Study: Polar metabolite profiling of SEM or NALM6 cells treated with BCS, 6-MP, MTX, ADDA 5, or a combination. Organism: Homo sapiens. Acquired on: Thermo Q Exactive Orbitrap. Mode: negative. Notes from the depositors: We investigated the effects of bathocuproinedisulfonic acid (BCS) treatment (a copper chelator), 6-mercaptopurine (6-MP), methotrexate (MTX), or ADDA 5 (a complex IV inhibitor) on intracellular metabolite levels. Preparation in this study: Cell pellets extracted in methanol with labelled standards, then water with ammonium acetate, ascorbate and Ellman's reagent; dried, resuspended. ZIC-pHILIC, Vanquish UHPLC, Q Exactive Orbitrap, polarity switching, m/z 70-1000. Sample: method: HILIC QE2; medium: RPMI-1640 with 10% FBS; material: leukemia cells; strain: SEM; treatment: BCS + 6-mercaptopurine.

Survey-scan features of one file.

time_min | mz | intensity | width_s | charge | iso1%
1.46 | 97.041 | 5.0e5 | 6 | - | -
1.46 | 107.026 | 4.7e5 | 8 | - | -
1.46 | 113.037 | 4.6e5 | 6 | - | -
1.46 | 150.069 | 4.5e5 | 24 | - | -
1.46 | 152.048 | 4.4e5 | 13 | - | -
1.46 | 118.043 | 4.4e5 | 36 | - | -
1.46 | 86.025 | 4.3e5 | 26 | - | -
1.46 | 96.009 | 4.2e5 | 15 | - | -
1.46 | 131.038 | 4.1e5 | 44 | - | -
1.46 | 108.021 | 3.9e5 | 12 | - | -
1.46 | 175.064 | 3.9e5 | 29 | - | -
1.46 | 123.022 | 3.6e5 | 20 | 1 | 9
1.46 | 140.048 | 3.6e5 | 6 | - | -
1.46 | 138.032 | 3.6e5 | 12 | - | -
1.46 | 164.048 | 3.5e5 | 17 | - | -
1.46 | 162.069 | 3.4e5 | 23 | - | -
1.46 | 166.063 | 3.2e5 | 17 | - | -
1.46 | 138.069 | 3.2e5 | 18 | - | -
1.46 | 82.030 | 3.2e5 | 50 | - | -
1.46 | 159.069 | 3.1e5 | 37 | - | -
1.46 | 139.053 | 3.0e5 | 17 | - | -
1.46 | 147.069 | 3.0e5 | 24 | - | -
1.46 | 150.032 | 2.9e5 | 17 | - | -
1.46 | 126.032 | 2.9e5 | 6 | - | -
1.46 | 177.079 | 2.9e5 | 26 | - | -
1.46 | 179.059 | 2.9e5 | 15 | - | -
1.46 | 153.032 | 2.9e5 | 27 | - | -
1.46 | 149.048 | 2.9e5 | 27 | - | -
1.46 | 114.021 | 2.7e5 | 26 | - | -
1.46 | 105.047 | 2.7e5 | 24 | - | -
1.46 | 189.079 | 2.6e5 | 24 | - | -
1.46 | 151.053 | 2.5e5 | 29 | - | -
1.46 | 141.032 | 2.5e5 | 6 | - | -
1.46 | 127.053 | 2.3e5 | 17 | - | -
1.46 | 191.059 | 2.3e5 | 17 | - | -
1.46 | 108.058 | 2.3e5 | 12 | - | -
1.46 | 111.058 | 2.2e5 | 35 | - | -
1.46 | 112.053 | 2.2e5 | 6 | - | -
1.46 | 146.037 | 2.1e5 | 35 | - | -
1.46 | 112.017 | 2.1e5 | 6 | - | -
1.46 | 155.048 | 2.0e5 | 6 | - | -
1.46 | 135.069 | 2.0e5 | 17 | - | -
1.46 | 193.074 | 1.9e5 | 18 | - | -
1.46 | 154.064 | 1.9e5 | 12 | - | -
1.46 | 137.048 | 1.9e5 | 15 | - | -
1.46 | 98.036 | 1.9e5 | 8 | - | -
1.48 | 144.058 | 2.0e5 | 35 | - | -
1.74 | 107.037 | 7.7e5 | 6 | - | -
1.74 | 133.053 | 5.1e5 | 35 | - | -
1.74 | 119.027 | 4.0e5 | 36 | - | -
1.74 | 160.053 | 2.7e5 | 6 | - | -
1.74 | 133.042 | 2.6e5 | 42 | - | -
1.74 | 161.048 | 2.6e5 | 6 | - | -
1.74 | 178.063 | 2.5e5 | 6 | - | -
1.74 | 187.064 | 2.5e5 | 35 | - | -
1.74 | 173.048 | 2.1e5 | 6 | - | -
1.74 | 193.074 | 2.0e5 | 6 | - | -
1.74 | 149.037 | 1.9e5 | 6 | - | -
1.76 | 484.306 | 5.6e5 | 7 | 1 | 28
1.76 | 120.022 | 3.6e5 | 9 | - | -
1.76 | 534.302 | 1.9e5 | 9 | 1 | 30
1.78 | 654.304 | 1.0e6 | 9 | 1 | 34
1.83 | 364.985 | 2.7e6 | 6 | - | -
1.83 | 788.549 | 2.0e6 | 12 | 1 | 45
1.83 | 820.575 | 1.9e6 | 6 | 1 | 50
1.83 | 276.988 | 1.8e6 | 3 | 1 | 13
1.83 | 766.545 | 1.5e6 | 6 | 1 | 51
1.83 | 275.980 | 1.4e6 | 3 | - | -
1.83 | 260.993 | 1.3e6 | 6 | 1 | 13
1.83 | 846.592 | 1.2e6 | 6 | 1 | 52
1.83 | 265.029 | 1.2e6 | 6 | 1 | 18
1.83 | 870.590 | 1.1e6 | 6 | 1 | 32
1.83 | 325.185 | 1.1e6 | 4 | 1 | 20
1.83 | 259.984 | 1.0e6 | 3 | - | -
1.83 | 750.549 | 1.0e6 | 6 | 1 | 30
1.83 | 868.576 | 9.7e5 | 6 | 1 | 47
1.83 | 792.542 | 9.3e5 | 6 | 1 | 56
1.83 | 224.003 | 8.8e5 | 4 | - | -
1.83 | 311.169 | 8.2e5 | 4 | 1 | 29
1.83 | 842.561 | 8.1e5 | 6 | 1 | 50
1.83 | 168.967 | 7.8e5 | 4 | - | -
1.83 | 764.529 | 7.6e5 | 6 | 1 | 39
1.83 | 447.135 | 7.5e5 | 6 | - | -
1.83 | 265.148 | 7.2e5 | 4 | 1 | 19
1.83 | 722.516 | 6.9e5 | 6 | 1 | 33
1.83 | 281.249 | 6.6e5 | 4 | 1 | 26
1.83 | 848.607 | 6.6e5 | 6 | - | -
1.83 | 883.539 | 6.0e5 | 12 | - | -
1.83 | 818.559 | 5.6e5 | 6 | 1 | 57
1.83 | 337.013 | 5.2e5 | 3 | - | -
1.83 | 748.532 | 5.0e5 | 6 | - | -
1.83 | 305.019 | 4.3e5 | 6 | - | -
1.83 | 760.518 | 4.3e5 | 4 | - | -
1.83 | 290.990 | 3.9e5 | 6 | - | -
1.83 | 230.995 | 3.5e5 | 4 | - | -
1.83 | 284.260 | 3.4e5 | 7 | - | -
1.83 | 312.291 | 3.3e5 | 9 | - | -
1.83 | 742.541 | 3.0e5 | 6 | - | -
1.83 | 836.549 | 2.9e5 | 12 | - | -
1.83 | 339.200 | 2.9e5 | 6 | - | -
1.83 | 225.011 | 2.8e5 | 3 | - | -
1.83 | 744.556 | 2.7e5 | 6 | - | -
1.83 | 269.249 | 2.6e5 | 6 | 1 | 29
1.83 | 738.510 | 2.6e5 | 4 | - | -
1.83 | 366.982 | 2.6e5 | 4 | - | -
1.83 | 393.769 | 2.6e5 | 9 | - | -
1.83 | 297.153 | 2.6e5 | 4 | - | -
1.83 | 828.579 | 2.5e5 | 6 | - | -
1.83 | 835.536 | 2.5e5 | 10 | - | -
1.83 | 375.249 | 2.5e5 | 6 | - | -
1.83 | 394.006 | 2.3e5 | 6 | - | -
1.83 | 863.571 | 2.3e5 | 4 | - | -
1.83 | 394.271 | 2.1e5 | 4 | - | -
1.83 | 275.013 | 1.9e5 | 6 | - | -
1.85 | 560.057 | 4.1e5 | 3 | - | -
1.85 | 576.052 | 3.8e5 | 3 | - | -
1.85 | 545.055 | 2.5e5 | 7 | - | -
1.85 | 599.068 | 2.4e5 | 6 | - | -
1.85 | 590.067 | 2.3e5 | 3 | - | -
1.85 | 316.011 | 2.2e5 | 6 | - | -
1.85 | 549.040 | 2.0e5 | 5 | - | -
1.85 | 583.072 | 2.0e5 | 3 | - | -
1.86 | 454.969 | 1.4e6 | 6 | 1 | 17
1.86 | 391.024 | 3.9e5 | 3 | - | -
1.86 | 279.160 | 3.8e5 | 3 | - | -
1.86 | 420.033 | 2.8e5 | 4 | - | -
1.86 | 257.990 | 2.0e5 | 4 | - | -
1.88 | 347.035 | 2.5e6 | 6 | 1 | 14
1.88 | 374.245 | 9.6e5 | 6 | - | -
1.88 | 365.989 | 4.2e5 | 6 | - | -
1.88 | 244.009 | 3.2e5 | 6 | - | -
1.88 | 410.979 | 2.9e5 | 6 | - | -
1.88 | 382.998 | 2.6e5 | 6 | - | -
1.88 | 393.023 | 2.5e5 | 4 | - | -
1.88 | 379.047 | 2.1e5 | 6 | - | -
1.91 | 98.025 | 3.9e5 | 12 | - | -
1.91 | 95.025 | 3.3e5 | 15 | - | -
1.91 | 117.021 | 3.1e5 | 9 | - | -
1.91 | 99.020 | 3.1e5 | 12 | - | -
1.91 | 74.025 | 2.8e5 | 15 | - | -
1.91 | 111.021 | 2.7e5 | 12 | - | -
1.91 | 135.031 | 2.5e5 | 10 | - | -
1.91 | 96.009 | 2.3e5 | 12 | - | -
1.93 | 820.574 | 2.8e6 | 6 | - | -
1.93 | 276.988 | 2.7e6 | 3 | 1 | 15
1.93 | 275.979 | 2.4e6 | 3 | - | -
1.93 | 260.992 | 2.3e6 | 3 | - | -
1.93 | 885.555 | 2.2e6 | 6 | 1 | 55
1.93 | 265.029 | 2.2e6 | 3 | - | -
1.93 | 374.246 | 2.1e6 | 3 | 1 | 16
1.93 | 180.014 | 1.9e6 | 9 | - | -
1.93 | 454.969 | 1.5e6 | 6 | 1 | 21
1.93 | 124.000 | 1.5e6 | 9 | - | -
1.93 | 224.003 | 1.4e6 | 3 | - | -
1.93 | 259.985 | 1.4e6 | 3 | - | -
1.93 | 846.592 | 1.3e6 | 6 | - | -
1.93 | 763.565 | 1.1e6 | 6 | 1 | 39
1.93 | 842.560 | 1.0e6 | 6 | - | -
1.93 | 792.543 | 9.8e5 | 7 | 1 | 71
1.93 | 767.548 | 8.6e5 | 6 | - | -
1.93 | 212.003 | 8.4e5 | 9 | - | -
1.93 | 305.019 | 8.3e5 | 3 | - | -
1.93 | 764.528 | 8.2e5 | 6 | - | -
1.93 | 848.606 | 7.5e5 | 6 | - | -
1.93 | 325.184 | 7.4e5 | 3 | - | -
1.93 | 447.135 | 7.1e5 | 3 | 1 | 23
1.93 | 337.013 | 6.8e5 | 3 | - | -
1.93 | 185.970 | 6.6e5 | 9 | - | -
1.93 | 408.981 | 6.5e5 | 5 | 1 | 24
1.93 | 420.034 | 6.5e5 | 3 | - | -
1.93 | 789.553 | 6.1e5 | 6 | - | -
1.93 | 227.202 | 5.8e5 | 3 | - | -
1.93 | 90.010 | 5.5e5 | 7 | - | -
1.93 | 290.990 | 5.5e5 | 3 | - | -
1.93 | 248.080 | 5.5e5 | 3 | 2 | 37
1.93 | 277.181 | 5.1e5 | 3 | - | -
1.93 | 94.753 | 5.0e5 | 9 | - | -
1.93 | 871.593 | 5.0e5 | 6 | - | -
1.93 | 223.029 | 4.8e5 | 3 | - | -
1.93 | 334.002 | 4.6e5 | 3 | - | -
1.93 | 382.998 | 4.4e5 | 3 | - | -
1.93 | 281.249 | 4.4e5 | 3 | - | -
1.93 | 279.160 | 4.3e5 | 3 | - | -
1.93 | 151.982 | 4.3e5 | 9 | - | -
1.93 | 393.022 | 4.2e5 | 3 | - | -
1.93 | 265.148 | 4.2e5 | 3 | - | -
1.93 | 339.200 | 4.0e5 | 4 | - | -
1.93 | 363.978 | 4.0e5 | 3 | - | -
1.93 | 341.061 | 3.9e5 | 3 | - | -
1.93 | 230.995 | 3.9e5 | 4 | - | -
1.93 | 257.990 | 3.9e5 | 3 | - | -
1.93 | 150.016 | 3.5e5 | 7 | - | -
1.93 | 723.519 | 3.5e5 | 6 | - | -
1.93 | 654.304 | 3.3e5 | 3 | - | -
1.93 | 297.153 | 3.2e5 | 3 | - | -
1.93 | 482.255 | 3.1e5 | 4 | - | -
1.93 | 249.186 | 3.0e5 | 3 | - | -
1.93 | 251.096 | 3.0e5 | 3 | - | -
1.93 | 883.539 | 3.0e5 | 6 | - | -
1.93 | 239.129 | 3.0e5 | 3 | - | -
1.93 | 258.977 | 3.0e5 | 4 | - | -
1.93 | 93.009 | 2.9e5 | 6 | - | -
1.93 | 318.998 | 2.9e5 | 3 | - | -
1.93 | 528.273 | 2.9e5 | 3 | - | -
1.93 | 241.218 | 2.8e5 | 3 | - | -
1.93 | 394.007 | 2.7e5 | 6 | - | -
1.93 | 560.055 | 2.7e5 | 3 | - | -
1.93 | 236.106 | 2.7e5 | 3 | - | -
1.93 | 473.074 | 2.5e5 | 4 | - | -
1.93 | 262.988 | 2.5e5 | 6 | - | -
1.93 | 275.007 | 2.5e5 | 2 | - | -
1.93 | 271.228 | 2.4e5 | 3 | - | -
1.93 | 316.011 | 2.4e5 | 3 | - | -
1.93 | 878.977 | 2.3e5 | 4 | - | -
1.93 | 269.139 | 2.3e5 | 7 | - | -
1.93 | 288.016 | 2.3e5 | 3 | - | -
1.93 | 321.002 | 2.3e5 | 3 | - | -
1.93 | 138.987 | 2.2e5 | 9 | - | -
1.93 | 303.016 | 2.2e5 | 4 | - | -
1.93 | 312.291 | 2.1e5 | 6 | - | -
1.96 | 168.967 | 8.4e5 | 9 | - | -
1.98 | 274.003 | 1.7e6 | 6 | - | -
1.98 | 210.042 | 1.0e6 | 9 | - | -
1.98 | 258.008 | 8.0e5 | 6 | - | -
1.98 | 456.974 | 6.8e5 | 13 | - | -
1.98 | 199.171 | 5.4e5 | 15 | - | -
1.98 | 349.978 | 5.2e5 | 12 | - | -
1.98 | 122.992 | 4.7e5 | 9 | - | -
1.98 | 179.018 | 4.3e5 | 9 | - | -
1.98 | 226.007 | 4.0e5 | 4 | - | -
1.98 | 154.004 | 3.4e5 | 9 | - | -
1.98 | 209.156 | 3.1e5 | 6 | - | -
1.98 | 105.020 | 2.9e5 | 12 | - | -
1.98 | 153.992 | 2.8e5 | 7 | - | -
1.98 | 205.161 | 2.6e5 | 16 | - | -
1.98 | 249.150 | 2.6e5 | 3 | - | -
1.98 | 225.011 | 2.6e5 | 6 | - | -
1.98 | 125.037 | 2.4e5 | 7 | - | -
1.98 | 89.024 | 2.3e5 | 4 | - | -
1.98 | 266.032 | 2.3e5 | 7 | - | -
1.98 | 229.986 | 2.2e5 | 7 | - | -
1.98 | 111.010 | 2.2e5 | 4 | - | -
1.98 | 245.972 | 2.2e5 | 7 | - | -
1.98 | 226.009 | 2.2e5 | 3 | - | -
1.98 | 233.155 | 2.2e5 | 11 | - | -
1.98 | 164.019 | 2.1e5 | 6 | - | -
1.98 | 225.929 | 2.1e5 | 4 | - | -
1.98 | 75.009 | 2.1e5 | 6 | - | -
1.98 | 639.901 | 1.9e5 | 4 | - | -
2.00 | 107.037 | 5.7e5 | 6 | - | -
2.05 | 76.988 | 3.5e5 | 12 | - | -
2.08 | 820.575 | 1.8e6 | 6 | 1 | 38
2.08 | 171.140 | 1.7e6 | 12 | 1 | 8
2.08 | 165.042 | 1.7e6 | 12 | - | -
2.08 | 766.545 | 1.1e6 | 6 | - | -
2.08 | 763.566 | 6.6e5 | 6 | - | -
2.08 | 750.550 | 6.5e5 | 6 | 1 | 31
2.08 | 149.011 | 6.4e5 | 6 | - | -
2.08 | 868.577 | 6.3e5 | 6 | 1 | 53
2.08 | 870.591 | 6.3e5 | 6 | 1 | 45
2.08 | 818.559 | 5.7e5 | 6 | - | -
2.08 | 224.003 | 4.5e5 | 3 | - | -
2.08 | 764.528 | 4.4e5 | 6 | 1 | 41
2.08 | 498.290 | 4.2e5 | 6 | 1 | 25
2.08 | 847.596 | 4.1e5 | 6 | - | -
2.08 | 379.027 | 3.7e5 | 4 | - | -
2.08 | 185.156 | 3.7e5 | 13 | - | -
2.08 | 722.517 | 3.5e5 | 6 | 1 | 60
2.08 | 556.327 | 3.5e5 | 4 | - | -
2.08 | 458.970 | 3.5e5 | 13 | - | -
2.08 | 584.359 | 3.0e5 | 6 | 1 | 35
2.08 | 337.013 | 2.6e5 | 4 | - | -
2.08 | 828.579 | 2.5e5 | 6 | - | -
2.08 | 887.564 | 2.5e5 | 6 | - | -
2.08 | 332.975 | 2.5e5 | 13 | - | -
2.08 | 270.208 | 2.3e5 | 4 | - | -
2.08 | 457.977 | 2.2e5 | 7 | - | -
2.08 | 201.114 | 2.2e5 | 6 | - | -
2.08 | 235.122 | 2.1e5 | 3 | - | -
2.08 | 503.973 | 2.0e5 | 6 | - | -
2.08 | 854.596 | 2.0e5 | 6 | - | -
2.08 | 269.212 | 1.9e5 | 4 | - | -
2.10 | 289.102 | 8.6e5 | 6 | 1 | 19
2.10 | 143.109 | 1.6e6 | 12 | 1 | 8
2.10 | 242.052 | 5.6e5 | 6 | 1 | 14
2.10 | 860.615 | 2.5e5 | 7 | - | -
2.10 | 167.039 | 2.1e5 | 10 | - | -
2.10 | 500.279 | 1.9e5 | 3 | - | -
2.13 | 94.981 | 1.3e6 | 4 | - | -
2.13 | 333.092 | 8.4e5 | 10 | - | -
2.13 | 212.013 | 5.2e5 | 10 | - | -
2.13 | 221.083 | 2.3e5 | 6 | - | -
2.18 | 94.981 | 1.6e6 | 16 | - | -
2.18 | 272.050 | 3.5e5 | 4 | 1 | 5
2.18 | 151.011 | 2.4e5 | 10 | - | -
2.18 | 91.022 | 2.3e5 | 18 | - | -
2.18 | 448.307 | 2.1e5 | 4 | 1 | 27
2.20 | 83.025 | 2.6e6 | 9 | - | -
2.20 | 132.058 | 1.8e6 | 18 | - | -
2.20 | 302.061 | 1.8e6 | 3 | 1 | 16
2.20 | 394.966 | 1.7e6 | 8 | 1 | 12
2.20 | 107.037 | 1.6e6 | 9 | - | -
2.20 | 134.037 | 1.5e6 | 9 | - | -
2.20 | 148.053 | 1.5e6 | 9 | - | -
2.20 | 136.053 | 1.4e6 | 13 | - | -
2.20 | 91.030 | 1.4e6 | 16 | - | -
2.20 | 122.037 | 1.4e6 | 9 | - | -
2.20 | 346.051 | 1.3e6 | 3 | 1 | 15
2.20 | 121.053 | 1.3e6 | 9 | - | -
2.20 | 274.003 | 1.3e6 | 3 | 1 | 9
2.20 | 257.982 | 1.3e6 | 3 | 1 | 18
2.20 | 332.006 | 1.1e6 | 4 | - | -
2.20 | 163.064 | 1.1e6 | 15 | - | -
2.20 | 335.017 | 1.1e6 | 4 | - | -
2.20 | 124.053 | 1.1e6 | 15 | - | -
2.20 | 120.058 | 1.1e6 | 15 | - | -
2.20 | 145.053 | 1.1e6 | 15 | - | -
2.20 | 95.025 | 1.0e6 | 6 | - | -
2.20 | 111.021 | 9.4e5 | 6 | - | -
2.20 | 133.053 | 9.4e5 | 19 | - | -
2.20 | 137.037 | 9.0e5 | 18 | - | -
2.20 | 98.025 | 8.9e5 | 9 | - | -
2.20 | 82.041 | 8.7e5 | 9 | - | -
2.20 | 118.043 | 8.6e5 | 16 | - | -
2.20 | 457.054 | 8.5e5 | 6 | 1 | 24
2.20 | 349.009 | 8.3e5 | 4 | - | -
2.20 | 197.997 | 7.9e5 | 7 | - | -
2.20 | 150.069 | 7.8e5 | 15 | - | -
2.20 | 125.037 | 7.7e5 | 7 | - | -
2.20 | 272.063 | 7.6e5 | 4 | 1 | 11
2.20 | 110.037 | 7.4e5 | 13 | - | -
2.20 | 92.025 | 7.4e5 | 16 | - | -
2.20 | 81.046 | 7.2e5 | 19 | - | -
2.20 | 119.027 | 6.9e5 | 18 | - | -
2.20 | 147.069 | 6.7e5 | 15 | - | -
2.20 | 258.008 | 6.6e5 | 3 | - | -
2.20 | 175.064 | 6.6e5 | 19 | - | -
2.20 | 265.029 | 6.5e5 | 4 | - | -
2.20 | 171.069 | 6.3e5 | 19 | - | -
2.20 | 152.048 | 6.2e5 | 7 | - | -
2.20 | 99.020 | 6.1e5 | 15 | - | -
2.20 | 162.069 | 6.0e5 | 15 | - | -
2.20 | 164.048 | 5.9e5 | 7 | - | -
2.20 | 107.026 | 5.8e5 | 9 | - | -
2.20 | 189.079 | 5.8e5 | 9 | - | -
2.20 | 276.988 | 5.7e5 | 3 | - | -
2.20 | 159.069 | 5.5e5 | 19 | - | -
2.20 | 97.041 | 5.4e5 | 6 | - | -
2.20 | 149.048 | 5.4e5 | 9 | - | -
2.20 | 110.026 | 5.0e5 | 18 | - | -
2.20 | 268.073 | 4.9e5 | 8 | 1 | 23
2.20 | 179.059 | 4.9e5 | 7 | - | -
2.20 | 113.037 | 4.9e5 | 9 | - | -
2.20 | 96.009 | 4.8e5 | 9 | - | -
2.20 | 123.022 | 4.8e5 | 9 | - | -
2.20 | 154.007 | 4.8e5 | 6 | - | -
2.20 | 166.063 | 4.8e5 | 9 | - | -
2.20 | 86.025 | 4.7e5 | 15 | - | -
2.20 | 138.032 | 4.7e5 | 6 | - | -
2.20 | 160.053 | 4.6e5 | 9 | - | -
2.20 | 150.032 | 4.6e5 | 9 | - | -
2.20 | 161.048 | 4.5e5 | 15 | - | -
2.20 | 108.021 | 4.3e5 | 9 | - | -
2.20 | 187.064 | 4.1e5 | 9 | - | -
2.20 | 177.079 | 4.1e5 | 19 | - | -
2.20 | 116.027 | 4.0e5 | 16 | - | -
2.20 | 178.063 | 4.0e5 | 9 | - | -
2.20 | 127.053 | 4.0e5 | 6 | - | -
2.20 | 254.052 | 3.9e5 | 3 | - | -
2.20 | 146.037 | 3.9e5 | 19 | - | -
2.20 | 191.059 | 3.8e5 | 7 | - | -
2.20 | 82.030 | 3.8e5 | 16 | - | -
2.20 | 114.021 | 3.8e5 | 7 | - | -
2.20 | 139.053 | 3.8e5 | 9 | - | -
2.20 | 138.069 | 3.6e5 | 13 | - | -
2.20 | 378.023 | 3.6e5 | 4 | - | -
2.20 | 108.058 | 3.6e5 | 7 | - | -
2.20 | 260.993 | 3.5e5 | 4 | - | -
2.20 | 126.032 | 3.5e5 | 6 | - | -
2.20 | 154.063 | 3.5e5 | 6 | - | -
2.20 | 105.047 | 3.5e5 | 18 | - | -
2.20 | 153.032 | 3.4e5 | 9 | - | -
2.20 | 111.058 | 3.4e5 | 15 | - | -
2.20 | 88.004 | 3.3e5 | 18 | - | -
2.20 | 205.074 | 3.3e5 | 9 | - | -
2.20 | 112.042 | 3.3e5 | 6 | - | -
2.20 | 75.009 | 3.3e5 | 18 | - | -
2.20 | 172.064 | 3.3e5 | 16 | - | -
2.20 | 202.074 | 3.2e5 | 19 | - | -
2.20 | 151.064 | 3.1e5 | 7 | - | -
2.20 | 173.048 | 3.0e5 | 19 | - | -
2.20 | 135.021 | 3.0e5 | 13 | - | -
2.20 | 176.048 | 2.9e5 | 9 | - | -
2.20 | 126.021 | 2.9e5 | 9 | - | -
2.20 | 413.064 | 2.9e5 | 6 | 1 | 16
2.20 | 168.985 | 2.9e5 | 18 | - | -
2.20 | 393.981 | 2.8e5 | 9 | 1 | 7
2.20 | 216.090 | 2.8e5 | 9 | - | -
2.20 | 166.055 | 2.8e5 | 27 | - | -
2.20 | 193.074 | 2.7e5 | 9 | - | -
